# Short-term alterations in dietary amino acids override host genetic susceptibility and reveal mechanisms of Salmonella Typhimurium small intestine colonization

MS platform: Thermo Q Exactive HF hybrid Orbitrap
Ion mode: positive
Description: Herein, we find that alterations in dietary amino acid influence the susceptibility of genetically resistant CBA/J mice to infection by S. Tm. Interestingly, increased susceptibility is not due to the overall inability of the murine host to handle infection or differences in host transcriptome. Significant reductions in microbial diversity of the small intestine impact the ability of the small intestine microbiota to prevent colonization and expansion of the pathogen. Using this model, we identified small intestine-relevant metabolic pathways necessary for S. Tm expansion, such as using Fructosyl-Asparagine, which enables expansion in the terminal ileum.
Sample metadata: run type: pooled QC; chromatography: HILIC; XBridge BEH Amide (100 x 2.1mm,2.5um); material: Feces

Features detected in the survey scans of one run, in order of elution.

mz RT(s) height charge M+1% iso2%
290.2074 550 4.8e5 - - -
599.3003 550 3.8e5 - - -
158.0925 551 2.1e6 - - -
116.0705 551 1.8e6 - - -
197.1008 551 7.0e5 - - -
260.1717 551 1.2e6 - - -
70.0652 551 7.8e5 - - -
697.4536 551 6.9e5 - - -
389.6957 551 3.8e5 - - -
400.1449 552 7.8e5 1 17 -
677.6748 552 5.9e5 - - -
358.1849 553 5.8e5 - - -
110.0713 553 2.7e6 - - -
347.1769 553 7.3e5 2 41 -
433.2042 553 5.1e5 - - -
414.2358 555 5.3e5 - - -
220.0928 555 5.0e5 - - -
265.1947 555 6.1e5 - - -
543.3977 555 4.9e5 1 31 -
343.2088 556 5.7e5 1 18 -
276.1191 556 2.1e6 1 14 -
315.2027 556 5.9e5 - - -
568.2839 557 6.8e5 1 23 -
618.3208 557 5.5e5 1 32 -
360.2241 557 2.3e6 1 20 3
466.2145 557 2.1e6 1 21 -
333.2132 557 1.5e6 1 16 -
235.0926 557 2.0e6 1 11 -
733.3625 557 5.0e5 1 40 -
329.1932 558 2.1e6 1 15 -
278.1234 558 4.7e5 - - -
279.2104 559 1.1e6 2 30 -
461.2719 559 7.5e5 1 22 -
373.2185 559 5.8e5 - - -
247.1038 559 9.1e5 - - -
84.0812 559 6.3e5 - - -
323.1285 559 5.7e5 - - -
301.1507 559 1.4e6 1 13 -
323.1449 559 1.2e6 1 13 -
360.1500 560 4.4e5 - - -
244.1656 560 2.3e6 1 12 -
663.8542 560 4.5e5 2 81 -
623.3149 560 4.3e5 1 38 -
631.3129 561 4.5e5 2 64 -
501.3030 561 2.0e6 1 24 4
234.1813 561 1.0e6 1 11 -
869.4725 561 8.6e5 1 46 -
426.2459 561 6.8e5 1 20 -
827.9902 561 5.5e5 2 104 -
388.2551 561 4.5e5 - - -
417.1866 562 9.6e5 - - -
147.1066 562 9.6e5 - - -
147.1183 562 8.8e5 - - -
169.0947 562 4.1e5 - - -
246.1812 563 1.6e6 1 14 -
249.0717 563 9.2e5 - - -
652.2850 563 4.5e5 1 37 -
457.2768 563 4.1e5 1 33 -
293.2182 563 1.1e6 1 16 -
148.1103 564 1.3e6 1 8 -
400.7187 564 4.4e5 - - -
118.0862 564 8.3e5 - - -
112.0756 564 4.3e5 - - -
174.1350 564 1.7e6 1 9 -
637.7933 564 1.4e6 1 12 -
851.0579 564 6.6e5 - - -
849.7208 565 1.7e6 3 138 -
638.0439 565 1.0e6 - - -
349.1353 565 6.6e5 1 17 -
347.2288 565 4.3e5 1 17 -
638.2943 565 7.4e5 - - -
515.3190 565 6.9e5 1 30 -
643.3593 565 4.2e5 2 80 -
130.0909 565 4.0e5 - - -
844.5070 565 6.6e5 1 42 -
398.1782 565 6.2e5 - - -
378.1143 565 5.2e5 1 19 -
496.2250 565 4.9e5 1 28 14
422.7571 566 2.4e6 2 42 -
375.2239 566 1.1e6 1 18 -
350.1193 566 1.0e6 1 16 -
637.5425 566 9.6e5 - - -
771.3989 566 4.9e5 1 37 -
406.2114 566 8.4e5 1 20 66
403.1933 567 6.5e5 - - -
475.7381 568 4.4e5 1 19 -
432.2440 568 4.4e5 1 19 -
116.0705 568 2.7e6 1 6 -
262.1034 568 2.6e6 1 10 -
319.1247 568 4.0e5 - - -
133.0972 568 3.1e6 1 6 -
115.0865 568 6.2e5 - - -
461.2718 569 1.2e6 1 21 -
521.2390 569 9.7e5 - - -
448.2766 569 4.1e5 - - -
679.8763 569 3.8e5 2 62 -
374.2140 569 8.2e5 - - -
651.2816 570 1.4e6 - - -
465.2093 570 5.6e5 - - -
614.3044 570 4.0e5 1 29 29
345.2132 570 2.0e6 1 17 -
317.1931 570 1.1e6 1 12 -
557.2930 570 8.5e5 2 55 -
118.0862 570 7.4e5 - - -
373.2192 570 4.8e5 - - -
637.2657 570 3.7e5 - - -
299.1350 570 1.3e6 - - -
479.9394 570 5.7e5 3 51 -
391.1456 571 5.0e5 1 20 -
719.4068 571 4.9e5 - - -
431.2612 571 1.1e6 - - -
298.1510 571 7.0e5 - - -
546.3250 571 5.4e5 - - -
496.2513 571 4.8e5 - - -
664.3619 571 4.5e5 - - -
725.2455 571 7.5e5 - - -
247.1530 571 4.1e5 - - -
479.6054 571 6.7e5 - - -
361.2081 572 1.6e6 1 20 -
718.9037 572 6.3e5 1 44 -
487.2877 572 5.6e5 - - -
472.2449 572 4.7e5 1 33 -
360.1499 572 2.4e6 1 13 -
487.1655 572 9.0e5 1 22 -
387.1985 572 6.0e5 - - -
309.1292 572 3.7e5 - - -
416.2141 572 1.6e6 1 19 -
203.1027 572 7.5e5 - - -
475.2876 572 6.4e5 1 22 -
376.1460 572 4.0e5 - - -
163.0601 573 2.6e6 1 8 -
359.2036 573 1.1e6 1 14 -
222.6557 573 4.6e5 2 26 -
638.2142 573 3.8e5 1 39 -
145.0496 573 1.5e6 1 7 -
454.2410 573 8.6e5 1 22 -
328.1390 573 5.7e5 - - -
386.2393 573 3.9e5 - - -
85.0289 573 2.5e6 1 5 -
97.0286 573 2.2e6 - - -
406.1455 573 2.2e6 1 15 -
219.1532 573 1.4e6 - - -
356.1564 573 1.3e6 1 21 -
389.2143 573 9.6e5 1 18 -
385.2193 573 8.2e5 - - -
130.5480 573 7.4e5 - - -
837.8893 573 5.3e5 2 94 -
404.2506 573 5.1e5 - - -
109.0284 573 4.7e5 - - -
774.9091 573 4.4e5 2 72 -
289.0917 573 4.1e5 - - -
247.1402 574 2.4e6 1 11 -
127.0390 574 1.4e6 - - -
282.1184 574 9.3e5 1 13 -
726.2680 574 5.4e5 1 47 -
307.1024 574 4.1e5 - - -
549.2135 574 3.9e5 - - -
280.1391 574 7.2e5 - - -
193.1135 574 6.8e5 2 20 -
248.0878 574 4.0e5 - - -
278.0871 574 1.9e6 - - -
476.2718 574 1.1e6 1 21 -
310.1132 574 7.9e5 - - -
340.1615 574 7.9e5 - - -
274.1397 575 2.1e6 - - -
260.0531 575 7.7e5 - - -
118.0862 575 7.6e5 - - -
367.1724 575 6.0e5 - - -
444.1712 575 4.7e5 1 24 -
695.3595 575 7.0e5 2 64 -
278.0982 575 4.0e5 - - -
278.1234 575 9.9e5 1 15 -
416.2502 575 5.3e5 - - -
462.2874 575 2.0e6 2 50 -
458.1995 575 7.2e5 1 19 -
146.1289 575 6.9e5 - - -
397.2560 575 5.4e5 1 26 -
383.2039 575 4.6e5 1 25 -
436.2301 575 4.4e5 - - -
488.2827 575 4.0e5 - - -
341.1566 576 9.7e5 1 14 -
319.1975 576 4.2e5 - - -
408.7631 576 3.8e5 2 44 -
408.2346 576 5.9e5 - - -
289.1871 577 2.8e6 1 14 -
365.1818 577 5.4e5 - - -
400.2305 577 5.4e5 - - -
435.2281 578 2.1e6 - - -
386.2145 578 9.6e5 - - -
118.0862 578 7.6e5 - - -
438.2348 578 5.7e5 1 27 -
685.3752 578 5.6e5 2 104 -
402.2347 578 4.3e5 - - -
303.1776 578 1.0e6 1 10 -
700.3259 578 7.3e5 1 42 -
431.2361 578 5.9e5 - - -
462.2561 578 5.2e5 1 24 -
381.1880 578 5.0e5 - - -
445.2769 578 4.3e5 - - -
513.3088 578 3.7e5 - - -
359.1923 578 5.2e5 - - -
328.1615 578 5.1e5 - - -
417.2451 579 5.6e5 - - -
415.2426 579 5.1e5 2 52 -
360.2240 580 8.7e5 1 15 -
319.1246 580 8.5e5 1 11 -
475.2508 580 4.4e5 1 20 -
257.1244 580 1.9e6 1 11 -
347.2038 580 4.5e5 - - -
835.8914 581 1.1e6 2 85 -
437.1337 581 4.5e5 1 19 -
267.1564 581 4.0e5 - - -
562.2832 581 3.8e5 - - -
219.1341 581 1.3e6 - - -
574.3332 581 4.6e5 2 60 -
331.1975 581 1.7e6 1 15 -
378.2479 581 8.3e5 2 48 -
377.1302 582 4.9e5 1 22 -
374.2398 582 4.1e5 - - -
342.1396 582 2.2e6 1 14 -
375.1986 582 1.1e6 1 16 -
324.1289 582 3.7e5 - - -
346.2083 582 1.4e6 1 11 -
275.1713 582 1.4e6 1 18 88
711.4026 582 4.5e5 3 97 -
415.2244 583 5.8e5 2 44 -
517.2733 583 4.9e5 1 25 -
208.6528 583 4.0e5 - - -
661.3513 583 3.8e5 - - -
248.0878 584 2.6e6 1 9 -
571.3148 584 4.2e5 1 26 -
222.6558 585 1.5e6 2 24 -
314.1710 585 8.9e5 - - -
457.2043 585 3.9e5 1 23 -
344.1816 586 6.2e5 1 21 -
532.3092 586 4.5e5 1 22 -
735.3286 586 3.7e5 - - -
397.2559 586 8.3e5 1 20 -
257.1790 586 5.1e5 - - -
520.7959 586 3.8e5 2 61 -
416.2255 587 1.1e6 1 18 -
118.0862 587 8.2e5 - - -
271.1036 587 5.6e5 1 12 -
522.8138 587 1.7e6 2 58 -
448.2399 588 6.7e5 - - -
399.1446 588 1.7e6 - - -
286.1398 588 2.4e6 1 13 -
359.2031 588 8.0e5 - - -
320.1647 588 5.0e5 - - -
474.2679 589 8.6e5 1 25 -
447.2561 589 4.9e5 - - -
689.2110 589 4.2e5 1 32 -
400.2306 589 3.9e5 - - -
456.7429 589 9.2e5 2 37 -
285.1193 589 1.2e6 1 12 -
319.1975 590 1.7e6 1 16 -
422.2759 590 6.8e5 1 27 -
211.6419 590 4.1e5 - - -
347.1925 591 1.4e6 1 13 -
479.7875 591 5.8e5 2 45 -
487.3602 591 5.5e5 - - -
755.3099 591 4.6e5 2 87 -
574.3194 591 3.9e5 - - -
118.0862 592 8.0e5 - - -
333.1880 592 8.3e5 1 11 -
472.1662 592 6.1e5 1 24 -
712.7255 592 3.7e5 3 67 -
684.2556 593 1.9e6 1 29 -
303.1775 593 1.6e6 - - -
388.2919 594 4.9e5 1 22 -
270.1196 594 2.8e6 1 11 3
388.2193 594 3.8e5 - - -
314.1458 594 9.5e5 1 14 -
386.1669 594 6.1e5 1 20 -
570.3243 594 4.0e5 - - -
337.2025 594 6.2e5 - - -
293.1818 594 4.9e5 - - -
433.7402 595 5.6e5 - - -
434.2588 595 5.3e5 1 21 -
663.3801 595 9.9e5 - - -
332.1928 596 3.1e6 - - -
517.2751 596 9.8e5 1 21 -
258.1745 596 7.3e5 - - -
663.8822 597 7.8e5 2 49 -
365.1054 597 6.9e5 - - -
376.1461 597 6.8e5 1 19 -
333.1976 597 4.1e5 - - -
517.7767 597 6.0e5 - - -
405.2093 597 5.7e5 - - -
344.1812 597 4.4e5 - - -
343.1233 597 1.4e6 1 18 -
535.7947 597 5.4e5 2 38 -
266.1793 597 4.0e5 - - -
361.1826 598 9.7e5 - - -
607.2961 598 5.9e5 1 29 -
385.1827 598 5.0e5 - - -
333.1769 598 7.9e5 1 13 -
84.2930 598 4.3e5 - - -
535.2932 598 8.7e5 - - -
118.0862 598 8.5e5 - - -
910.4418 598 5.8e5 2 115 -
335.1560 598 4.8e5 - - -
285.1192 598 1.2e6 1 13 -
300.1192 598 4.9e5 - - -
254.6531 598 3.8e5 - - -
243.1089 599 1.8e6 1 11 -
337.1526 599 1.0e6 - - -
337.1476 599 9.7e5 - - -
84.2913 599 9.3e5 - - -
607.6312 599 5.0e5 3 87 -
376.2185 599 4.8e5 - - -
163.0601 599 3.8e5 - - -
346.2082 599 7.6e5 - - -
339.1767 599 2.8e6 - - -
265.1758 600 3.1e6 - - -
205.1184 600 1.4e6 - - -
519.1919 600 2.1e6 1 23 6
130.0976 601 4.9e5 - - -
683.3959 601 4.0e5 2 60 -
291.1663 601 4.0e5 - - -
563.7962 601 6.1e5 2 51 -
536.2185 601 2.2e6 1 24 7
271.1036 601 1.6e6 1 14 -
673.3362 601 4.3e5 1 36 -
405.1969 601 3.9e5 - - -
305.1819 602 1.8e6 1 12 -
349.2077 602 5.6e5 1 21 -
263.1428 602 4.5e5 - - -
757.3853 602 3.8e5 2 82 -
518.7805 602 3.9e5 - - -
488.2576 602 9.2e5 1 18 -
303.1774 603 1.4e6 - - -
276.1745 603 6.4e5 1 12 -
267.1566 603 4.4e5 - - -
431.2365 603 3.8e5 - - -
487.3350 603 4.6e5 1 30 -
351.1638 603 4.2e5 2 49 -
290.1652 603 4.2e5 - - -
377.2031 604 6.9e5 1 21 -
390.2096 604 4.8e5 - - -
337.1903 604 7.9e5 - - -
244.1713 604 5.4e5 - - -
388.2917 604 2.2e6 1 20 -
360.1987 604 1.8e6 1 12 -
194.6497 604 8.3e5 2 20 -
359.2288 605 6.2e5 - - -
362.2030 606 7.0e5 1 15 -
684.2557 606 2.9e6 1 29 7
341.1565 606 4.2e5 1 19 -
360.1767 607 5.5e5 - - -
689.2109 607 3.9e5 1 39 -
543.2705 608 9.6e5 2 51 -
74.0965 608 2.5e6 - - -
401.0608 608 2.4e6 1 10 3
347.1675 608 5.8e5 1 18 -
838.9063 609 4.4e5 2 56 -
309.1863 610 6.0e5 - - -
404.2143 610 5.8e5 1 12 -
376.2187 610 4.5e5 1 24 -
838.4052 610 4.3e5 - - -
539.3301 610 1.3e6 1 29 -
291.1302 610 4.0e5 - - -
273.1445 611 7.9e5 - - -
309.1491 611 4.9e5 - - -
389.2143 611 1.2e6 1 13 -
319.1724 611 7.2e5 - - -
224.1759 611 4.2e5 - - -
118.0862 611 9.0e5 - - -
494.7332 612 5.1e5 2 57 -
617.3250 612 5.0e5 - - -
331.1476 613 7.3e5 - - -
534.2886 613 4.5e5 1 24 -
320.1821 613 3.8e5 - - -
291.1552 613 2.0e6 - - -
252.1634 613 5.9e5 - - -
77.2896 613 5.8e5 - - -
438.7246 613 4.2e5 2 46 -
393.7215 613 4.1e5 2 53 -
332.1928 613 1.7e6 - - -
595.3246 613 8.8e5 2 70 -
84.0812 614 4.8e5 - - -
346.1834 614 4.2e5 - - -
383.2403 615 6.7e5 1 18 -
604.3054 615 5.3e5 1 25 -
241.0312 616 1.7e6 - - -
279.6772 616 1.1e6 2 22 -
411.2463 616 7.9e5 - - -
328.1251 616 4.2e5 - - -
447.2196 617 5.7e5 1 20 -
391.1936 617 4.0e5 - - -
376.2189 617 6.9e5 1 21 -
418.2044 617 3.7e5 - - -
572.2424 617 1.3e6 1 24 7
390.1981 617 6.1e5 - - -
319.1613 618 1.8e6 - - -
291.1663 618 1.6e6 1 12 -
308.1815 618 1.6e6 - - -
363.1873 618 1.3e6 - - -
335.1924 618 8.7e5 1 16 -
316.6844 618 4.3e5 2 28 -
